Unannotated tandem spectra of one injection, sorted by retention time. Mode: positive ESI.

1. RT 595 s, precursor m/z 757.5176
184.0696 4
337.1053 15
757.5175 100

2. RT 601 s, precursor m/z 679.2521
337.1042 49
338.1080 8
365.1372 100
366.1412 18

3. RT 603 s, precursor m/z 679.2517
337.1044 49
338.1071 14
365.1369 100
366.1375 21

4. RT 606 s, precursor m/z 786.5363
117.0943 4
157.1202 4
184.0742 11
284.8102 5
337.1065 15
338.0943 4
365.1319 17
563.3749 4
786.5399 100

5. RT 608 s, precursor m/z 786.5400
117.0923 4
184.0730 11
284.8147 5
337.1045 14
365.1359 12
505.3282 3
563.3646 4
786.5422 100

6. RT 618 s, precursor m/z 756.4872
337.0999 15
733.4904 7
733.9863 6
756.4917 100

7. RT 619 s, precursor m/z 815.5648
157.1073 4
184.0745 6
186.1256 4
190.8977 3
337.1067 45
338.1090 9
447.2865 3
505.3311 5
815.5590 100

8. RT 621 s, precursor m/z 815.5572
157.1021 5
184.0746 5
337.1050 20
338.1162 4
447.2931 5
602.5073 3
679.4543 5
815.5584 100

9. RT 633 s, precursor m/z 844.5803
87.0436 4
190.8940 3
337.1043 29
338.1050 9
365.1270 4
447.2996 4
621.4319 6
679.4598 5
844.5806 100

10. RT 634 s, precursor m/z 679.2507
337.1041 49
338.1076 10
365.0544 3
365.1358 100
366.1385 26
367.1420 4
677.4101 4

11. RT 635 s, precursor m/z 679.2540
337.1042 46
338.1097 11
365.1355 100
366.1414 20

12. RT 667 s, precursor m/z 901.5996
87.0436 3
117.0921 3
200.1182 4
337.1049 9
338.1087 3
475.2913 5
707.4489 3
765.4978 3
878.6009 3
901.5955 100

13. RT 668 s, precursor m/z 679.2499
337.1036 46
338.1075 11
365.1364 100
366.1394 20

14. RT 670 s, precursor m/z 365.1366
243.0998 12
365.1374 100

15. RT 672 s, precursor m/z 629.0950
337.1085 8
447.2905 4
496.3301 3
629.0938 100

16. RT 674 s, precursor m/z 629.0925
337.1116 6
338.1131 6
389.2513 6
447.2931 6
629.0930 100

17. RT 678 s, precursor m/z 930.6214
157.1229 6
337.1042 12
365.1369 6
417.2465 5
475.2880 5
533.3271 6
534.3357 4
928.1404 6
930.6177 100

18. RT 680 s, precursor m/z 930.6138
157.1208 5
200.1262 6
337.1044 18
365.1404 10
649.4205 5
650.4165 6
930.6179 100

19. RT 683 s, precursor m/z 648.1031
337.1047 100
338.1082 15
648.1047 12

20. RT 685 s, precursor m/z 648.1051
337.1043 100
338.1094 13
648.1058 21

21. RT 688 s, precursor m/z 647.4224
337.1047 100
338.1072 10
647.4214 21

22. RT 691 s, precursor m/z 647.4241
337.1052 100
338.1067 10
647.4243 16

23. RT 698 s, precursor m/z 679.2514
337.1043 58
338.1061 10
365.1363 100
366.1401 25

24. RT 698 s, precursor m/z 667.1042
135.0035 7
337.1020 15
338.1045 8
365.1414 12
533.3170 9
651.7715 9
667.1062 100

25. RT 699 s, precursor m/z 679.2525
337.1051 51
338.1082 8
365.1358 100
366.1389 25
367.1431 3

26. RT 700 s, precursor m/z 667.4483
90.9790 4
135.0012 3
337.1048 6
365.1352 4
389.2516 3
438.2912 3
447.2898 3
452.2826 3
475.2791 4
481.3045 3
651.4294 6
667.4494 100

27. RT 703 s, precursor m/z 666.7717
135.0053 4
337.1048 9
380.7491 5
409.7639 4
423.2592 4
447.2929 7
533.3228 8
563.3781 4
651.4406 8
666.7700 100

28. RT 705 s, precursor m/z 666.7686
337.1060 13
365.1379 6
389.2515 6
438.2850 6
591.3732 6
622.4124 7
651.4448 6
651.7709 9
652.0917 6
666.7718 100

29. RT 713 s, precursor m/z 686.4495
337.1026 7
671.4468 6
671.7620 4
686.4492 100

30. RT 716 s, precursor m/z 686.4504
132.9865 3
337.1034 6
452.2876 6
481.3125 7
649.4148 3
671.1119 5
671.4505 3
671.7882 5
684.4363 3
686.4501 100

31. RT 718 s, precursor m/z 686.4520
117.0918 3
135.0009 6
337.1057 9
365.1364 6
475.2904 4
481.3142 5
525.8575 4
559.5080 10
560.5239 5
670.7864 4
671.1109 7
683.4332 7
684.4491 3
686.4520 100

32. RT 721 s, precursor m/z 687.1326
135.0023 7
337.1042 8
525.3493 3
553.8789 4
670.7883 3
671.1146 6
679.4582 4
685.4393 24
687.1351 100

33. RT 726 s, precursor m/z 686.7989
135.0003 6
337.1092 4
380.2484 6
447.2834 4
686.8030 100

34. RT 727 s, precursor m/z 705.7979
337.1032 9
365.1368 100
366.1417 26
394.2425 11
452.7852 4
481.3003 5
533.3253 6
539.3413 4
690.1383 5
690.4768 5
705.7969 73

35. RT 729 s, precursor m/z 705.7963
337.1067 16
365.1357 100
366.1425 17
452.2872 3
475.2882 3
591.3715 4
690.1415 6
690.4635 4
690.7958 5
705.7988 81

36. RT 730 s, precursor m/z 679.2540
135.0045 3
337.1053 52
338.1089 9
365.1361 100
366.1402 18

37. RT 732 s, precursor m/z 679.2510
337.1054 45
338.1101 8
365.1365 100
366.1399 22
367.1421 4

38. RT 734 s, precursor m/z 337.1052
135.0027 12
337.1044 100

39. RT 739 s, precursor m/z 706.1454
158.9651 4
337.1024 12
365.1373 100
366.1386 20
367.1414 3
496.8240 4
706.1477 62

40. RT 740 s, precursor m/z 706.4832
135.0011 6
158.9641 3
337.1015 11
365.1361 100
366.1384 18
367.1328 4
368.9238 3
467.3068 3
706.4848 49

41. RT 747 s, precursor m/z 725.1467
135.0039 7
270.9737 9
337.1010 11
481.3011 8
685.4287 12
686.4326 7
706.1440 8
706.4828 8
709.4744 8
709.8091 7
710.1299 10
725.1438 100

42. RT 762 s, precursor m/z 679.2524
135.0027 3
337.1050 49
338.1095 9
365.1362 100
366.1393 25
367.1408 4
677.4131 3

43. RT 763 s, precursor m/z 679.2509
135.0025 3
337.1049 62
338.1086 13
365.1364 100
366.1405 26

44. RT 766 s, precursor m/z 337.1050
135.0027 12
136.0007 2
337.1045 100

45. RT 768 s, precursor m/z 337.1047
135.0027 21
335.1863 5
337.1043 100

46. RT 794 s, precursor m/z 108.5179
57.9376 40
72.9243 11
74.9366 11
87.0046 29
88.0038 14
90.9483 52
96.0105 27
97.0098 39
99.9490 100
102.9558 18
106.0129 11

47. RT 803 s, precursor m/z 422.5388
131.0023 100
149.0133 77
167.0244 36
297.4872 20
317.4931 27
327.4955 13
338.4981 19
376.5146 34

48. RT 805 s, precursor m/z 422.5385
131.0015 100
149.0111 79
167.0252 60
297.4874 34
307.4909 17
327.5050 22
376.5146 20

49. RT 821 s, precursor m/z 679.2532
337.1040 39
338.1078 11
365.1357 100
366.1382 24
367.1386 5
622.0214 8

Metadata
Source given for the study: food metagenome
Instrument: maXis
Sample: beverage category: sugarcane; method: C18 RP-UHPLC, positive mode, Bruker maXis Impact; material: rum (40%alc/vol); extract: ethanol extraction
Project: GFOP beverage
Accession: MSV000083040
